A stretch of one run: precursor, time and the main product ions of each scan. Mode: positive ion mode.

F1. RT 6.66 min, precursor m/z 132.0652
# Mass;RA
60.045;999
132.066;228
73.029;169
114.056;103
72.045;98
58.066;72
61.041;65
86.061;62
68.050;55
85.029;54
57.034;46
69.035;39
72.082;24
84.045;21
91.055;20
96.045;20
86.097;20

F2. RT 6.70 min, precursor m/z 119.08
# Mass;RA
58.066;999
59.074;946
60.077;53

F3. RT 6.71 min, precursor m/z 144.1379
# Mass;RA
62.061;999
55.055;175
83.086;174
144.139;97
85.029;85
121.966;58
85.066;50
98.097;39
70.066;37
84.082;31
58.066;31
102.092;30
69.034;29
97.029;28
59.074;24
60.082;23

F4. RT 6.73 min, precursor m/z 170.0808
# Mass;RA
84.045;999
170.082;577
89.072;283
96.081;233
124.076;229
72.045;171
142.087;162
83.061;74
85.049;34
70.066;28
111.092;28
125.071;25
87.045;24
125.108;23

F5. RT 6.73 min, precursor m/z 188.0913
# Mass;RA
170.082;999
84.045;765
88.022;187
142.087;175
96.082;93
124.076;88
128.071;82
188.092;79
171.085;70
83.087;20

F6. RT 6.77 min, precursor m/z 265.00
# Mass;RA
241.988;999
223.977;367
256.004;229

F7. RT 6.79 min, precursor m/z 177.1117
# Mass;RA
57.071;999
85.066;660
159.102;143
103.076;94
149.024;84
88.022;72
57.035;56
85.029;25

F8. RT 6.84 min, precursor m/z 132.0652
# Mass;RA
60.045;999
132.066;260
73.029;139
114.055;102
72.045;101
86.061;63
68.050;59
86.097;55
96.045;42
85.029;37
58.066;36
84.046;27

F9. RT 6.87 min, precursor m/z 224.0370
# Mass;RA
120.045;999
224.038;936
69.071;350
178.033;306
100.113;53
80.060;49
58.965;44

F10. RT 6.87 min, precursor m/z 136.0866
# Mass;RA
95.061;999
136.087;269
82.053;56
69.046;33
68.051;29
109.076;28
119.061;23

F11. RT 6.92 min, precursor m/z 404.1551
# Mass;RA
193.087;999
91.055;754
211.097;637
137.060;101

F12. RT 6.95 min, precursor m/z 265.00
# Mass;RA
241.988;999
265.004;710
223.978;300
256.004;259

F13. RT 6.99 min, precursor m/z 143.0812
# Mass;RA
143.082;999
125.071;789
81.046;732
95.061;519
62.061;103
60.045;92
125.108;83
55.055;44
84.082;38
85.066;37
101.950;33
83.086;33
71.061;27
71.067;26
124.846;24
59.061;23
60.082;21
83.062;21
82.867;20
137.971;20
61.041;20
62.055;19

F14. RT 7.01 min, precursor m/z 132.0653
# Mass;RA
60.045;999
132.066;222
73.029;143
72.045;85
114.056;71
68.050;66
86.097;56
86.061;30
84.045;23
85.029;23

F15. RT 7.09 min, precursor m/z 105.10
# Mass;RA
60.082;999
58.066;108
61.085;53
59.074;24

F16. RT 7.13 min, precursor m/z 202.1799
# Mass;RA
202.181;999
102.092;430
62.061;163
85.066;25
123.117;18
146.118;9
103.095;9

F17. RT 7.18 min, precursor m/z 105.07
# Mass;RA
60.082;999
58.066;104
61.085;77

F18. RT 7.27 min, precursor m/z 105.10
# Mass;RA
60.082;999
58.066;97
61.085;51

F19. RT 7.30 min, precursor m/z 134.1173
# Mass;RA
98.097;999
134.118;515
116.107;261
58.066;43
111.119;31

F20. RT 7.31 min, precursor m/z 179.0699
# Mass;RA
105.034;999
123.045;296
179.071;235
57.035;152
79.055;86
88.022;33
97.029;30
106.037;24
136.076;21

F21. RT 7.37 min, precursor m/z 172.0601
# Mass;RA
126.055;999
172.061;739
128.035;578
154.050;344
100.040;213
82.030;212
89.072;197
72.045;190
82.066;180
84.045;139
98.061;109
144.066;81
100.076;73
110.061;59
127.059;57
56.050;23

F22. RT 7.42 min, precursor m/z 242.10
# Mass;RA
104.108;999
242.101;879
112.037;160
187.002;44
105.111;43
203.789;34
153.053;31

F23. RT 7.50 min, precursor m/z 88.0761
# Mass;RA
88.076;999
70.066;311
72.082;147
72.046;32

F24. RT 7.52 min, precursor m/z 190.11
# Mass;RA
112.076;999
149.024;158
130.087;140
172.097;74
113.080;27

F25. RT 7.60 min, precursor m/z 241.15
# Mass;RA
60.045;999
112.037;456
153.053;372
234.064;204
212.845;201
113.920;200
224.091;199

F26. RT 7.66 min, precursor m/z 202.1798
# Mass;RA
202.181;999
102.092;427
62.061;173
157.050;24
85.066;20

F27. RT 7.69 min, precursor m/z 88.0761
# Mass;RA
88.076;999
70.066;270
72.082;108
72.045;38

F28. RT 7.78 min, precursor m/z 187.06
# Mass;RA
187.058;999
88.022;365
83.086;47
144.138;22
104.993;18
143.070;10
138.055;10
130.939;10
60.082;8
66.921;8

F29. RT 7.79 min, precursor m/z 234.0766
# Mass;RA
144.993;999
234.077;486
112.074;316
201.574;75
63.573;59
51.645;56
50.883;52

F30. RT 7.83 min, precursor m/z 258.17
# Mass;RA
58.066;999
258.170;960
123.117;285
84.081;75
140.145;51

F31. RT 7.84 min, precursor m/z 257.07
# Mass;RA
58.066;999
123.117;279
156.839;110
60.045;98

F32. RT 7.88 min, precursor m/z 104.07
# Mass;RA
60.082;999
58.066;651
104.071;94

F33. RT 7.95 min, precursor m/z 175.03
# Mass;RA
129.105;999
175.027;247
157.017;234
128.101;117
129.021;71
98.985;49
140.080;41

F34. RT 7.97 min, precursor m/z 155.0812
# Mass;RA
137.071;999
95.061;806
155.082;796
59.074;41
118.107;33
54.076;28

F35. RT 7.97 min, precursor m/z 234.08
# Mass;RA
144.993;999
234.077;487
112.074;389
72.888;46
125.963;42

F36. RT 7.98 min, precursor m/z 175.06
# Mass;RA
129.105;999
157.017;296
175.058;113
129.022;112
128.101;101
98.985;73
140.080;24

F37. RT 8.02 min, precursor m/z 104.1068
# Mass;RA
104.108;999
58.066;789
60.082;196
59.069;19

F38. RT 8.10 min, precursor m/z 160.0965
# Mass;RA
160.097;999
114.092;243
70.066;130
118.968;32
116.048;23

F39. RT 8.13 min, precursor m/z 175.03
# Mass;RA
175.027;999
129.105;875
157.017;703
129.022;326
98.985;194
128.102;122
156.066;91
158.020;33
69.034;24

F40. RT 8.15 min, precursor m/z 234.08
# Mass;RA
144.993;999
234.078;560
112.074;426
151.987;25
169.050;23

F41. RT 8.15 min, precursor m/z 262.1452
# Mass;RA
244.136;999
262.146;150
104.993;131
105.004;72
243.141;48
58.066;47
205.984;43
208.798;38
61.931;37
73.883;36

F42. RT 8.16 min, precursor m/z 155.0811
# Mass;RA
95.061;999
137.071;918
155.082;713
109.076;57
70.028;42
73.084;41

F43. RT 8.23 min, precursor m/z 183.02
# Mass;RA
121.005;999
63.027;463
85.029;143

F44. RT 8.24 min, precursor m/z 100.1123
# Mass;RA
83.086;999
55.055;432
100.113;253
59.061;147
84.090;48

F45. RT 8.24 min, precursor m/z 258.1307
# Mass;RA
171.063;999
258.132;539
155.068;416
58.066;172

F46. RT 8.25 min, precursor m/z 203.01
# Mass;RA
87.978;999
105.004;507
102.092;360
142.983;310
117.004;118
62.983;91
62.061;63

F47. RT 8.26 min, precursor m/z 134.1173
# Mass;RA
98.097;999
134.118;758
116.107;311
74.061;45
56.050;41
58.066;36
105.070;31

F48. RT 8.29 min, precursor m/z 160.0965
# Mass;RA
160.097;999
114.092;601
70.066;403
142.087;65
133.065;25
114.056;23
88.076;17
77.871;12
115.096;12

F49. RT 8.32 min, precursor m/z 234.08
# Mass;RA
144.993;999
234.077;582
112.074;351
146.980;34

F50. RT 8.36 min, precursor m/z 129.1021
# Mass;RA
129.103;999
84.082;346
84.045;96
112.076;83
111.092;63
100.094;34
111.082;33
72.082;33
85.029;32
88.076;30
98.072;28
86.061;27
70.066;21
86.097;21
55.055;17
71.050;16
57.046;12

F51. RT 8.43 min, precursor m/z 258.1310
# Mass;RA
171.063;999
258.132;537
155.068;485
58.066;66

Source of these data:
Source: Nocardioides_sp
MS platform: Q Exactive
Preparation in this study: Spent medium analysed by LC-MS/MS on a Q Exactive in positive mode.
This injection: method: Q Exactive, positive mode, LC-MS/MS; treatment: bacterial isolate incubation in plant exudates; strain: URHA0020; material: spent medium
Study: Avena isolates exudates uptake
